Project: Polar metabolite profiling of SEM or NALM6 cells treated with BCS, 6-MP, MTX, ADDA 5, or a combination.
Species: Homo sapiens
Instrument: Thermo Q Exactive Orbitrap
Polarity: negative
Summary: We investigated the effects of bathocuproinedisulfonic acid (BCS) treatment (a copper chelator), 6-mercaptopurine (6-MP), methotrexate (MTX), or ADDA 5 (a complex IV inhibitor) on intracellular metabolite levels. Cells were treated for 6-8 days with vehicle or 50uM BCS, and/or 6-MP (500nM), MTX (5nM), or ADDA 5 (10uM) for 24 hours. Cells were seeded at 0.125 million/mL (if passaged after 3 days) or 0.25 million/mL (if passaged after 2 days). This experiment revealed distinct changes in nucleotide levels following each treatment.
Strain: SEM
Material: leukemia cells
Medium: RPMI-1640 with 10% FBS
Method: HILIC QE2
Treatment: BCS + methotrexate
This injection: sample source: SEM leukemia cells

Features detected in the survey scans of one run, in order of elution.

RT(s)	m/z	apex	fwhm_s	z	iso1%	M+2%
507	276.988	2.1e5	5	-	-	-
507	99.009	1.3e6	6	-	-	-
507	135.072	1.3e6	12	-	-	-
507	163.052	7.1e5	12	-	-	-
507	241.047	3.7e5	11	-	-	-
507	147.058	3.6e5	12	-	-	-
507	461.105	2.9e5	11	-	-	-
507	322.998	2.5e5	7	-	-	-
507	256.047	2.2e5	8	-	-	-
507	279.040	2.2e5	10	-	-	-
508	160.993	1.9e6	15	-	-	-
508	133.016	1.6e6	16	-	-	-
508	165.068	1.6e6	13	-	-	-
508	189.041	5.0e5	18	-	-	-
508	98.967	4.2e5	12	-	-	-
508	356.110	3.8e5	19	1	20	-
508	380.986	3.7e5	12	-	-	-
508	151.053	3.2e5	20	-	-	-
508	197.809	2.7e5	6	-	-	-
508	140.037	2.2e5	7	-	-	-
510	353.054	7.7e5	16	-	-	-
510	200.021	4.9e5	15	-	-	-
510	118.016	4.8e5	19	-	-	-
510	185.010	4.4e5	9	-	-	-
510	259.057	3.5e5	12	-	-	-
510	156.031	3.4e5	10	-	-	-
510	185.988	2.5e5	6	-	-	-
510	142.016	2.4e5	29	-	-	-
510	245.078	2.4e5	10	-	-	-
510	102.020	2.4e5	16	-	-	-
510	361.058	2.2e5	10	-	-	-
510	126.021	2.1e5	28	-	-	-
510	352.058	2.0e5	10	-	-	-
511	348.058	2.0e6	12	1	14	13
511	174.042	1.2e6	16	-	-	-
511	277.057	1.2e6	23	-	-	-
511	262.057	9.7e5	13	-	-	-
511	286.057	6.7e5	10	-	-	-
511	263.041	6.1e5	14	1	17	-
511	334.059	5.9e5	10	-	-	-
511	293.051	5.7e5	25	1	14	-
511	347.062	5.1e5	10	-	-	-
511	285.049	3.9e5	4	-	-	-
511	158.995	3.3e5	7	-	-	-
511	311.062	3.1e5	7	-	-	-
511	135.058	3.0e5	6	-	-	-
511	305.015	2.4e5	7	-	-	-
511	333.063	2.3e5	10	-	-	-
511	310.998	2.3e5	10	-	-	-
511	199.037	2.2e5	7	-	-	-
511	301.068	2.2e5	16	-	-	-
511	230.031	2.1e5	6	-	-	-
511	305.033	2.0e5	9	-	-	-
513	88.004	2.9e6	18	-	-	-
513	230.067	7.6e5	19	-	-	-
513	210.984	3.7e5	9	-	-	-
513	330.047	3.5e5	12	-	-	-
513	152.037	3.5e5	13	-	-	-
513	465.070	2.5e5	4	-	-	-
513	378.049	2.4e5	15	-	-	-
513	380.053	2.0e5	6	-	-	-
514	381.048	7.5e5	9	-	-	-
514	316.068	2.0e6	10	1	10	-
514	235.046	1.3e6	10	-	-	-
514	288.041	8.9e5	7	-	-	-
514	323.043	8.7e5	6	1	6	-
514	362.054	8.4e5	8	1	16	-
514	302.052	6.7e5	35	-	-	-
514	292.067	6.1e5	15	-	-	-
514	403.061	3.4e5	7	-	-	-
514	219.052	3.0e5	10	-	-	-
514	379.069	2.8e5	7	-	-	-
514	350.042	2.6e5	7	-	-	-
514	287.060	2.3e5	4	-	-	-
514	540.084	2.3e5	14	-	-	-
514	373.078	2.2e5	16	-	-	-
514	383.064	2.1e5	7	-	-	-
514	232.047	2.1e5	11	-	-	-
515	351.038	9.8e5	7	-	-	-
515	319.048	6.7e5	6	-	-	-
515	347.043	2.6e5	9	-	-	-
516	144.008	3.0e6	13	-	-	-
516	145.064	2.2e6	6	-	-	-
516	145.025	2.2e6	6	-	-	-
516	182.010	1.9e6	34	-	-	-
516	292.039	1.9e6	15	-	-	-
516	209.031	1.6e6	13	-	-	-
516	160.026	1.5e6	15	-	-	-
516	145.034	1.3e6	12	-	-	-
516	144.996	1.2e6	9	-	-	-
516	316.036	7.6e5	7	-	-	-
516	344.043	5.6e5	6	1	29	-
516	389.053	4.8e5	7	-	-	-
516	375.998	4.7e5	8	-	-	-
516	100.040	4.5e5	22	-	-	-
516	405.068	4.1e5	15	1	9	42
516	335.062	3.4e5	13	-	-	-
516	128.000	3.3e5	12	-	-	-
516	408.059	3.3e5	8	-	-	-
516	333.047	3.0e5	7	-	-	-
516	391.052	2.6e5	9	-	-	-
516	309.083	2.3e5	15	-	-	-
516	449.105	2.2e5	14	-	-	-
516	277.944	2.1e5	6	-	-	-
517	320.063	3.0e6	16	1	13	-
517	105.020	2.1e6	22	-	-	-
517	182.989	1.6e6	15	-	-	-
517	298.025	1.2e6	7	-	-	-
517	83.014	1.2e6	15	-	-	-
517	249.025	1.1e6	14	1	4	-
517	229.977	1.0e6	9	-	-	-
517	119.036	7.4e5	9	-	-	-
517	293.041	7.3e5	4	-	-	-
517	313.018	5.7e5	6	1	11	37
517	86.001	5.6e5	12	-	-	-
517	217.036	5.2e5	6	-	-	-
517	358.039	5.2e5	7	1	13	49
517	466.084	3.7e5	6	-	-	-
517	214.013	3.3e5	7	-	-	-
517	297.006	3.2e5	6	-	-	-
517	333.027	3.0e5	9	-	-	-
517	396.971	2.9e5	6	-	-	-
517	375.038	2.4e5	6	-	-	-
517	236.050	2.3e5	6	-	-	-
517	264.073	2.1e5	16	-	-	-
517	375.057	2.0e5	4	-	-	-
519	390.049	1.7e6	7	-	-	-
519	344.031	1.2e6	8	-	-	-
519	127.005	1.2e6	13	-	-	-
519	362.042	1.1e6	15	-	-	-
519	409.043	8.1e5	12	-	-	-
519	273.073	6.0e5	23	-	-	-
519	301.038	5.8e5	5	-	-	-
519	361.023	4.7e5	9	-	-	-
519	202.974	4.5e5	10	-	-	-
519	216.994	4.3e5	13	-	-	-
519	283.987	4.2e5	13	-	-	-
519	506.981	4.1e5	12	1	46	6
519	152.990	3.8e5	6	-	-	-
519	578.949	3.6e5	4	1	9	-
519	229.035	3.5e5	4	-	-	-
519	275.041	3.4e5	18	-	-	-
519	406.044	3.3e5	10	1	7	-
519	395.084	2.7e5	12	-	-	-
519	435.059	2.6e5	8	-	-	-
520	379.033	1.7e6	9	1	14	-
520	112.989	6.6e5	15	-	-	-
520	134.047	5.3e5	12	-	-	-
520	72.993	4.9e5	15	-	-	-
520	196.987	4.7e5	7	-	-	-
520	222.992	3.8e5	9	-	-	-
520	378.037	3.3e5	12	-	-	-
520	304.068	3.1e5	9	-	-	-
520	124.989	2.9e5	7	-	-	-
520	237.062	2.6e5	4	-	-	-
520	140.984	2.3e5	12	-	-	-
520	546.958	2.2e5	4	-	-	-
520	236.078	2.1e5	4	-	-	-
520	495.080	2.0e5	4	-	-	-
522	390.037	2.6e6	8	-	-	-
522	85.029	1.7e6	12	-	-	-
522	145.026	1.6e6	9	-	-	-
522	338.045	9.0e5	13	1	23	-
522	100.012	2.8e5	6	-	-	-
522	408.047	2.4e5	9	-	-	-
523	512.090	2.6e5	11	-	-	-
523	308.099	1.0e6	10	1	15	-
523	215.033	7.1e5	10	-	-	-
523	401.066	7.1e5	7	1	20	-
523	367.052	3.0e5	3	-	-	-
523	281.028	2.5e5	7	-	-	-
523	529.143	2.0e5	4	-	-	-
524	307.048	1.9e6	3	1	10	-
524	306.054	4.8e5	3	-	-	-
524	290.100	3.6e5	5	-	-	-
524	380.065	3.5e5	6	-	-	-
524	291.053	3.4e5	6	-	-	-
524	259.985	2.6e5	3	-	-	-
524	586.993	2.2e5	12	1	21	-
524	276.988	2.1e5	5	-	-	-
525	214.997	1.2e6	15	-	-	-
525	231.051	1.0e6	15	1	13	-
525	208.986	8.7e5	12	-	-	-
525	226.013	7.6e5	7	-	-	-
525	213.982	3.7e5	7	-	-	-
525	244.023	3.7e5	4	-	-	-
525	222.992	2.3e5	4	-	-	-
525	297.023	2.0e5	4	-	-	-
525	266.088	2.0e5	4	-	-	-
526	423.090	5.5e5	9	-	-	-
526	232.066	3.8e5	11	-	-	-
526	515.089	2.5e5	14	1	15	-
526	393.079	5.6e5	10	1	7	-
526	307.031	3.2e5	4	-	-	-
526	395.064	3.0e5	6	-	-	-
526	402.117	2.3e5	18	-	-	-
526	403.100	2.0e5	4	-	-	-
529	364.058	2.1e6	9	-	-	-
529	242.080	1.4e6	11	1	11	-
529	292.074	6.6e5	8	-	-	-
529	319.048	5.3e5	16	1	16	-
529	439.149	5.3e5	12	1	23	-
529	371.046	3.8e5	5	-	-	-
529	484.020	2.8e5	15	1	16	-
529	355.052	2.2e5	3	-	-	-
529	294.070	2.0e5	10	-	-	-
530	375.086	7.0e5	8	1	26	-
530	223.000	3.1e5	8	-	-	-
530	309.064	2.8e6	15	-	-	-
530	311.062	2.2e6	9	1	14	-
530	323.062	1.3e6	28	-	-	-
530	130.052	1.3e6	9	-	-	-
530	145.022	1.3e6	6	-	-	-
530	305.052	1.2e6	15	-	-	-
530	133.016	7.3e5	21	-	-	-
530	88.004	6.5e5	26	-	-	-
530	234.062	5.8e5	13	-	-	-
530	391.089	5.0e5	12	1	25	-
530	144.968	3.5e5	4	-	-	-
530	237.062	3.5e5	9	-	-	-
530	562.954	2.9e5	21	-	-	-
530	153.021	2.7e5	22	-	-	-
530	137.026	2.7e5	19	-	-	-
532	308.068	6.0e5	15	-	-	-
532	369.085	1.1e6	9	1	12	-
532	215.057	8.5e5	10	-	-	-
532	143.036	6.0e5	15	-	-	-
532	353.071	5.2e5	10	-	-	-
532	372.023	4.8e5	15	1	23	-
532	284.041	4.7e5	10	1	15	-
532	139.986	4.3e5	9	-	-	-
532	256.096	4.2e5	10	-	-	-
532	357.068	4.2e5	12	-	-	-
532	206.031	4.0e5	21	-	-	-
532	318.096	3.1e5	11	-	-	-
532	422.144	2.8e5	7	-	-	-
532	155.001	2.7e5	7	-	-	-
532	191.037	2.4e5	13	-	-	-
532	159.031	2.2e5	13	-	-	-
532	118.016	2.1e5	19	-	-	-
532	116.984	2.0e5	21	-	-	-
533	233.067	7.4e5	12	-	-	-
533	280.029	4.5e5	13	-	-	-
533	125.026	1.7e6	12	-	-	-
533	291.072	1.4e6	21	-	-	-
533	353.054	1.2e6	15	-	-	-
533	75.009	1.1e6	22	-	-	-
533	171.008	9.3e5	10	-	-	-
533	251.078	3.4e5	12	-	-	-
533	373.045	3.3e5	8	-	-	-
533	294.083	3.2e5	13	-	-	-
533	295.067	3.1e5	9	-	-	-
533	368.089	2.9e5	8	-	-	-
533	173.046	2.8e5	12	-	-	-
533	197.023	2.3e5	9	-	-	-
535	91.022	3.0e5	22	-	-	-
535	187.023	2.8e5	9	-	-	-
535	219.176	2.8e5	19	-	-	-
535	252.034	2.8e5	12	-	-	-
535	280.068	2.4e5	22	-	-	-
535	246.062	2.3e5	16	-	-	-
536	287.041	4.8e5	18	-	-	-
536	124.000	4.6e5	23	-	-	-
536	377.054	4.1e5	10	-	-	-
536	88.040	3.9e5	18	-	-	-
536	469.101	3.5e5	13	1	24	-
536	155.994	2.6e5	19	-	-	-
536	229.083	2.5e5	10	-	-	-
536	193.036	2.5e5	16	-	-	-
536	136.042	2.3e5	18	-	-	-
536	407.084	2.2e5	16	1	18	-
537	438.094	3.5e5	9	-	-	-
538	334.078	1.8e6	16	1	13	-
538	151.005	1.8e6	16	1	8	-
538	439.090	1.4e6	9	1	16	3
538	247.046	1.3e6	16	1	10	-
538	163.075	7.2e5	19	-	-	-
538	154.063	5.0e5	19	-	-	-
538	377.084	4.8e5	13	-	-	-
538	352.058	3.9e5	11	-	-	-
538	145.009	3.3e5	7	-	-	-
538	325.998	3.1e5	10	-	-	-
538	92.048	2.9e5	12	-	-	-
538	186.042	2.2e5	18	-	-	-
538	142.016	2.1e5	21	-	-	-
539	337.059	3.0e6	12	1	10	-
539	257.982	2.4e6	3	1	12	21
539	334.048	1.2e6	4	-	-	-
539	563.950	1.1e6	17	1	29	-
539	351.038	1.1e6	3	-	-	-
539	383.064	1.1e6	15	1	12	-
539	307.048	8.8e5	9	1	10	-
539	362.043	8.7e5	6	-	-	-
539	336.063	7.8e5	5	-	-	-
539	381.049	6.7e5	3	-	-	-
539	364.992	6.0e5	3	-	-	-
539	380.065	5.2e5	3	1	13	56
539	379.033	4.6e5	3	-	-	-
539	428.095	3.5e5	22	-	-	-
539	350.042	3.1e5	6	-	-	-
539	260.993	3.0e5	4	-	-	-
539	320.965	2.9e5	18	-	-	-
539	276.988	2.9e5	3	-	-	-
539	382.080	2.7e5	12	-	-	-
539	310.067	2.7e5	15	-	-	-
539	229.036	2.5e5	17	-	-	-
539	437.075	2.0e5	9	-	-	-
539	168.014	2.3e6	12	-	-	-
539	139.053	4.2e5	21	-	-	-
539	255.992	3.4e5	12	-	-	-
539	172.026	2.4e5	19	-	-	-
541	133.042	6.5e5	13	-	-	-
541	419.064	4.4e5	9	1	16	-
541	168.055	3.2e5	13	-	-	-
542	435.079	2.3e6	19	-	-	-
542	335.062	1.4e6	13	-	-	-
542	321.081	4.5e5	15	-	-	-
542	212.076	1.0e6	29	-	-	-
542	145.063	9.3e5	6	-	-	-
542	271.057	4.9e5	18	1	12	-
542	276.073	4.7e5	23	-	-	-
542	157.125	3.5e5	22	-	-	-
542	109.042	2.9e5	21	-	-	-
542	123.010	2.8e5	19	-	-	-
542	377.073	2.7e5	12	-	-	-
542	166.055	2.5e5	18	-	-	-
543	465.070	2.7e5	12	-	-	-
544	169.063	9.7e5	18	-	-	-
544	130.016	7.7e5	23	-	-	-
544	137.037	5.2e5	21	-	-	-
544	436.082	4.2e5	17	1	14	-
544	152.990	4.2e5	25	-	-	-
544	102.020	4.1e5	25	-	-	-
544	86.025	2.1e5	21	-	-	-
545	346.056	1.3e6	10	1	14	-
545	149.037	8.2e5	13	-	-	-
545	168.044	4.6e5	13	-	-	-
545	123.058	4.0e5	13	-	-	-
545	164.058	2.4e5	12	-	-	-
545	144.032	2.4e5	15	-	-	-
546	408.060	2.1e5	9	-	-	-
547	662.104	2.0e6	8	1	26	6
547	540.054	1.5e6	8	1	26	6
547	71.014	1.5e6	12	-	-	-
547	391.033	8.3e5	9	1	12	-
547	383.986	5.0e5	12	1	19	12
547	121.042	4.6e5	18	-	-	-
547	121.031	4.2e5	25	-	-	-
547	409.044	3.4e5	9	1	20	-
547	199.073	3.1e5	13	-	-	-
547	110.026	3.0e5	22	-	-	-
547	100.040	2.7e5	21	-	-	-
547	143.109	2.4e5	19	-	-	-
547	333.028	2.1e5	7	-	-	-
548	317.032	4.1e5	6	-	-	-
548	347.043	3.5e5	7	1	10	-
548	245.031	2.9e6	15	1	11	-
548	151.052	1.5e6	13	-	-	-
548	89.024	1.4e6	22	-	-	-
548	349.059	1.4e6	6	1	10	-
548	261.062	8.0e5	26	1	11	-
548	339.057	5.8e5	9	-	-	-
548	344.046	4.6e5	16	-	-	-
548	201.022	4.5e5	6	-	-	-
548	363.057	3.6e5	10	-	-	-
548	233.031	2.5e5	8	-	-	-
548	390.049	2.3e5	7	-	-	-
548	390.037	2.3e5	9	-	-	-
548	256.237	2.0e5	22	-	-	-
549	479.085	2.0e5	6	-	-	-
550	374.042	1.9e6	35	-	-	-
550	192.024	1.6e6	19	1	20	-
550	199.037	9.6e5	12	-	-	-
550	217.036	6.3e5	15	-	-	-
550	387.038	5.8e5	7	1	9	50
550	449.075	4.9e5	8	-	-	-
550	126.021	4.3e5	15	-	-	-
550	171.031	3.8e5	22	-	-	-
550	449.106	2.9e5	4	-	-	-
550	429.049	2.7e5	6	-	-	-
550	271.004	2.2e5	10	-	-	-
551	345.046	2.2e5	8	-	-	-
551	838.137	1.9e6	7	1	36	-
551	203.021	1.0e6	18	-	-	-
551	379.052	6.4e5	7	1	5	-
551	201.041	6.3e5	16	-	-	-
551	341.072	3.5e5	4	-	-	-
551	349.042	2.0e5	9	-	-	-
551	293.176	2.0e5	25	-	-	-
552	300.040	2.5e6	9	1	12	-
552	217.047	2.3e6	10	-	-	-
552	607.939	1.9e6	12	1	29	8
552	88.988	9.0e5	18	-	-	-
552	407.012	5.4e5	6	-	-	-
552	365.036	4.3e5	7	-	-	-
552	393.079	4.3e5	8	1	7	-
552	522.089	3.8e5	7	-	-	-
552	447.079	3.5e5	4	-	-	-
552	304.068	3.3e5	7	-	-	-
552	456.087	3.2e5	14	-	-	-
